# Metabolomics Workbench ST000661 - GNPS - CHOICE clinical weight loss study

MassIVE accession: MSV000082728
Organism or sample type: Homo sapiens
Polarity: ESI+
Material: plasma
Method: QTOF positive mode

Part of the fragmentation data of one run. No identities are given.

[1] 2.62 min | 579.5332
85.107 1
123.116 1
137.135 2
253.254 2
417.378 2
561.480 17
579.535 100

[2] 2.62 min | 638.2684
337.024 9
338.027 5
393.086 7
394.090 6
469.118 3
470.121 5
525.180 10
526.183 28
581.242 19
582.246 100
636.286 2

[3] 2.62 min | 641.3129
147.120 6
239.048 2
296.113 1
337.024 13
338.026 6
339.029 5
340.029 2
353.183 1
393.078 8
394.086 8
395.104 4
396.087 2
469.115 12
470.123 2
472.123 3
473.122 2
525.180 36
526.183 15
528.177 1
529.157 2
529.195 17
579.407 5
581.241 61
582.243 26
582.275 1
583.247 1
584.244 14
584.277 2
585.252 29
585.289 3
638.330 8
641.316 100

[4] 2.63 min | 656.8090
337.025 5
338.021 1
339.027 2
393.084 3
394.086 2
469.120 3
525.180 12
526.185 6
527.188 7
581.243 40
582.242 5
582.290 2
583.247 36
637.304 100
638.314 5
639.310 84
654.329 10
656.808 20

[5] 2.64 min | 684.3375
220.180 2
338.027 1
341.028 2
429.086 4
526.197 2
582.259 2
583.238 2
583.258 7
638.316 2
639.315 17
643.314 100
661.326 10

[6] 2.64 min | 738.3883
60.047 1
101.070 1
102.093 9
102.127 4
147.118 2
239.046 2
337.022 9
337.052 1
393.087 12
469.113 6
487.084 1
525.182 32
579.388 2
581.244 98
637.305 78
640.253 2
659.288 2
659.305 2
738.392 100

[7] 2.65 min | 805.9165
321.214 1
393.082 6
525.180 11
581.241 46
581.274 2
637.269 4
637.306 86
656.284 30
659.284 9
797.415 74
803.361 3
805.920 100

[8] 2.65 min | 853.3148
217.018 34
657.207 2
659.288 64
793.250 1
853.315 100

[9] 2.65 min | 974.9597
525.184 3
581.245 15
581.280 2
582.241 1
637.305 100
638.310 5
639.312 4
640.318 2
641.327 2
654.328 14
659.288 83
966.450 2
974.952 88

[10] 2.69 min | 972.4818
525.182 2
581.240 14
637.305 100
654.332 27
972.482 23

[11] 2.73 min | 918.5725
282.279 3
393.090 2
525.176 4
581.242 24
635.277 2
637.305 100
659.291 1
858.346 4
900.541 2
918.576 72

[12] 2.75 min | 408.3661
57.075 3
59.063 1
71.097 2
84.085 2
85.104 5
89.062 10
116.966 4
133.086 8
149.028 2
151.099 3
177.111 3
195.038 18
195.121 14
214.156 12
225.070 2
251.045 3
285.274 2
309.212 15
347.234 9
348.235 20
348.266 3
366.167 3
366.209 2
373.313 7
391.189 5
391.341 100

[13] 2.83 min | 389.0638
116.969 33
134.979 5
152.989 3
195.036 100
329.009 1
371.054 18
389.063 7

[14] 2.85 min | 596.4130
137.058 18
137.074 10
141.020 5
184.074 9
209.169 3
319.190 2
402.194 15
402.328 7
403.357 72
468.355 2
538.395 8
543.368 28
578.507 16
596.416 100

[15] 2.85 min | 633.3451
59.066 16
433.170 12
498.155 3
633.343 100

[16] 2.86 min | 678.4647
184.074 23
678.470 100

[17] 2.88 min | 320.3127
57.072 2
71.088 5
84.081 1
85.103 4
89.063 12
107.073 14
116.971 7
125.095 1
127.152 3
154.934 2
178.167 1
195.038 16
196.040 1
260.958 2
278.158 2
303.192 2
303.290 100
320.313 14

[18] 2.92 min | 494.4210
195.036 7
283.274 34
423.355 10
434.158 74
459.376 76
477.375 93
477.393 100

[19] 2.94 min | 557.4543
145.100 3
195.034 3
201.042 3
269.995 4
282.047 4
357.057 2
372.096 11
373.096 1
374.101 6
374.115 6
433.323 3
521.447 3
539.438 3
539.463 4
557.458 100

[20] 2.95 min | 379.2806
57.087 4
101.056 2
101.063 3
116.971 5
149.024 100
214.951 19
249.066 15
261.147 10
379.277 77

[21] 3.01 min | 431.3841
95.086 1
116.969 38
131.086 4
134.978 14
173.139 9
195.035 63
195.052 12
209.160 16
226.177 3
228.193 6
237.083 100
244.190 16
431.387 73

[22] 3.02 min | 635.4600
195.034 2
353.190 7
355.211 21
617.451 6
635.454 100

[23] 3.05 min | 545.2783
144.943 4
165.027 6
165.037 5
183.039 9
229.003 45
229.032 4
379.108 20
435.170 100
435.198 5
545.275 36

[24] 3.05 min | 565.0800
116.970 3
195.036 22
237.087 2
252.955 2
268.951 1
295.002 2
310.995 5
329.007 13
353.045 2
371.054 100
565.083 10

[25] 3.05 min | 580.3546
116.968 11
134.976 3
195.036 100
196.079 1
580.354 13

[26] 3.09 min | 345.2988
57.072 6
57.078 6
71.089 16
81.072 2
85.102 8
253.253 4
327.296 100
328.081 33
328.096 15

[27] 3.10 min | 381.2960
59.066 18
219.882 53
255.138 57
260.957 57
339.223 87
381.292 100

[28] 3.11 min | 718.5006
184.075 19
718.500 100

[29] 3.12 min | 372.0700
91.055 7
116.968 100
117.972 19
117.981 5
135.982 19
161.030 3
178.067 6
184.857 6
195.038 63
195.215 10
196.041 84
268.946 19
312.000 26
329.008 17
330.009 22
354.049 13
355.108 30
356.073 9

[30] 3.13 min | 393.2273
57.074 5
69.069 1
71.092 1
113.133 6
114.934 2
115.079 6
116.971 2
149.024 100
151.036 3
167.036 14
195.036 16
195.043 2
196.042 3
217.023 4
217.033 3
232.983 7
261.156 5
279.161 12
291.203 5
292.997 5
310.153 4
314.990 6
351.205 9
352.313 45
375.037 3
376.258 38
393.227 21

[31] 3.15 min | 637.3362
146.867 2
165.091 4
232.244 1
232.983 29
250.991 4
293.003 7
307.024 4
311.020 1
325.031 10
353.193 5
393.086 4
401.125 1
401.173 2
441.987 4
442.014 2
442.992 8
443.238 1
469.127 2
469.155 2
503.238 54
503.289 1
515.941 1
517.256 13
517.274 4
525.179 6
525.206 4
525.255 1
575.947 1
576.980 2
577.235 5
577.275 100
577.323 2
581.242 39
618.991 4
619.014 8
637.334 43

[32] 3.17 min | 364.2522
56.966 2
57.077 2
95.089 2
149.025 1
253.252 2
254.256 2
255.261 6
273.263 1
323.226 100
327.292 6
328.291 1
329.296 39
341.233 7
347.307 24

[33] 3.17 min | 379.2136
71.088 5
101.063 9
149.023 100
184.988 2
249.079 4
323.231 3
338.203 13
338.221 7

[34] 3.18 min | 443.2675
112.992 2
309.211 100
323.225 17
323.252 3
327.223 8
327.247 3
341.232 3
353.225 2
365.230 1
383.243 18
383.272 3
443.266 88

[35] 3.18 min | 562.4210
104.105 4
104.118 1
124.999 1
217.018 100
217.040 1
218.019 29
236.972 2
306.238 4
367.280 5
368.275 3
368.289 7
502.275 11
502.299 3
520.284 7
521.230 4
521.341 1
562.421 49

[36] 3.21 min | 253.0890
59.064 43
88.939 3
92.934 1
114.953 3
116.969 81
134.978 7
152.989 3
195.036 100
253.090 11

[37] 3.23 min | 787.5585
184.074 4
185.073 3
309.211 21
327.221 3
365.245 1
382.953 2
383.248 13
401.258 14
402.190 3
443.268 89
461.297 3
503.189 3
635.486 10
653.504 23
705.451 5
727.537 42
769.263 4
787.554 100

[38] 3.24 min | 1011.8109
309.207 4
327.228 1
383.254 3
401.257 2
635.486 2
653.490 2
667.517 100
727.451 1
727.539 9
951.615 1
973.751 1
1008.566 1
1011.808 100

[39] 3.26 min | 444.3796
59.064 95
59.084 2
309.212 15
310.210 2
310.236 8
323.226 20
323.254 5
324.226 21
341.242 5
384.284 1
444.378 100

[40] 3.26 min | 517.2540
146.873 2
148.891 6
232.982 45
233.006 3
250.995 4
323.257 1
415.150 10
457.167 16
517.254 100
